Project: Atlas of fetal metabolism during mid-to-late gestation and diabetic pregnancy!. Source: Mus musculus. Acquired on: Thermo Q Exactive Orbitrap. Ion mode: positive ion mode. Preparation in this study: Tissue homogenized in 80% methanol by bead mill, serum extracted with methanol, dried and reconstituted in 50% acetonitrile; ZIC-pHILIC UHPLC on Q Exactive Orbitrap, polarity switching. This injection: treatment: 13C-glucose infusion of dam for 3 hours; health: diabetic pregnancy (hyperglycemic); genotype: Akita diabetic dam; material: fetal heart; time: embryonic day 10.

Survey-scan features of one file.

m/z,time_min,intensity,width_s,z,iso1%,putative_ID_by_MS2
184.141,8.20,3.5e5,25,-,-,
144.066,8.20,3.1e5,13,-,-,
118.061,8.20,2.6e5,22,-,-,
176.103,8.26,3.1e6,25,1,6,
159.077,8.26,4.4e5,25,1,8,C6H11N2O3+
176.056,8.31,8.0e5,22,1,7,
184.005,8.31,2.8e5,13,1,17,
162.076,8.37,7.6e6,22,1,7,
184.060,8.37,3.8e5,26,-,-,
134.045,8.42,2.9e6,19,1,12,
245.113,8.47,5.3e5,19,1,13,
489.115,8.47,3.5e5,19,1,17,Citicoline; C14H26N4O11P2 [M+H]+
365.105,8.47,2.4e5,26,1,14,
173.021,8.52,2.8e5,19,-,-,
276.119,8.58,8.1e5,20,1,12,C10H18N3O6+
205.082,8.63,2.6e5,20,1,7,
212.044,8.69,2.3e6,20,1,4,
608.089,8.69,1.0e6,17,1,24,
625.116,8.69,3.6e5,20,1,23,
231.098,8.74,3.3e5,17,1,10,
217.155,8.80,3.8e5,20,1,11,C10H21N2O3+
400.145,8.92,2.9e5,21,1,16,C14H26NO12+
142.027,9.03,2.3e6,21,1,2,
104.107,9.03,8.5e5,10,-,-,
164.008,9.03,5.0e5,24,1,2,
283.046,9.03,3.7e5,21,1,4,
203.053,9.14,6.4e5,24,1,7,
104.107,9.26,9.7e6,21,1,0,
105.111,9.26,5.3e5,24,1,4,
447.068,9.32,2.5e5,17,1,14,
234.077,9.38,5.6e5,107,1,7,
584.089,9.60,3.9e5,17,1,28,Uridine diphosphate glucose; C15H24N2O17P2 [M+NH4]+
175.144,9.66,2.5e5,21,1,9,
203.151,9.95,9.5e5,24,1,9,C8H19N4O2+
613.159,10.42,1.5e6,17,1,25,
164.128,10.42,5.6e5,24,1,8,
635.143,10.42,2.9e5,17,1,22,
189.160,10.64,2.5e5,24,1,8,C9H21N2O2+
137.983,10.64,2.4e5,20,-,-,
369.249,10.75,2.7e5,24,1,19,
357.249,10.87,3.0e5,27,1,17,
133.097,11.04,2.1e6,25,1,6,
116.071,11.04,4.9e5,25,1,6,C5H10NO2+
196.118,11.22,5.5e5,32,1,7,meglumine; C7H17NO5 [M+H]+
161.129,11.33,5.7e5,25,1,8,N-Methyllysine; C7H16N2O2 [M+H]+
147.113,11.81,3.7e5,11,-,-,
171.149,12.04,3.0e5,404,-,-,C9H19N2O+
147.113,12.10,1.1e7,20,1,7,
130.086,12.10,5.8e5,20,1,8,C6H12NO2+
169.095,12.10,5.8e5,24,-,-,
358.201,12.10,3.3e5,17,1,13,
175.119,12.44,5.5e6,10,-,-,
175.119,12.61,1.1e7,20,1,7,Arginine; C6H14N4O2 [M+H]+
189.135,12.94,5.9e5,24,1,7,Homoarginine; C7H16N4O2 [M+H]+
168.946,15.56,9.0e5,17,-,-,
79.022,15.84,2.8e5,231,-,-,
318.900,15.95,1.4e6,20,1,4,
380.900,15.95,9.6e5,20,1,4,
340.882,15.95,7.2e5,20,1,4,
526.883,15.95,6.9e5,20,1,7,
252.928,15.95,5.2e5,20,-,-,
402.882,15.95,5.1e5,20,1,6,
464.883,15.95,4.0e5,20,1,7,
548.865,15.95,3.5e5,27,1,8,
486.865,15.95,3.3e5,24,1,7,
632.848,15.95,3.1e5,27,1,10,
716.830,15.95,2.9e5,27,1,10,
380.875,15.95,2.8e5,24,1,6,
424.864,15.95,2.7e5,27,1,6,
128.954,16.01,1.8e7,24,1,1,
168.946,16.01,8.4e6,24,1,1,
234.918,16.01,4.0e6,17,1,2,
296.918,16.01,2.2e6,24,1,4,
274.910,16.01,2.2e6,17,1,2,
274.936,16.01,1.1e6,20,1,4,
106.972,16.01,1.1e6,24,-,-,
358.918,16.01,7.8e5,17,1,4,
212.936,16.01,7.5e5,17,1,2,
118.087,16.01,4.5e5,429,-,-,C5H12NO2+
250.892,16.12,8.3e5,17,1,2,
312.892,16.12,4.6e5,17,1,3,
290.884,16.12,3.8e5,21,-,-,
334.874,16.12,2.8e5,21,-,-,
144.927,16.18,6.8e6,28,1,1,
184.920,16.18,1.9e6,21,1,1,
228.910,16.18,2.5e5,21,-,-,
78.956,16.24,1.1e6,27,-,-,
266.866,16.24,4.4e5,21,-,-,
122.946,16.24,2.7e5,27,-,-,
160.901,16.30,3.2e6,24,1,1,
200.894,16.30,8.7e5,24,-,-,
176.875,16.35,7.4e5,21,-,-,
94.930,16.35,7.1e5,21,-,-,
250.051,16.35,3.8e5,56,1,7,C7H17KNO4S+
112.980,16.47,2.6e5,34,-,-,
171.149,18.60,2.5e5,60,-,-,
276.196,22.88,1.2e6,20,1,18,C17H26NO2+
290.269,22.88,3.0e5,20,1,18,C16H36NO3+
202.180,23.16,4.7e5,38,1,12,
274.274,23.16,2.6e5,21,1,17,
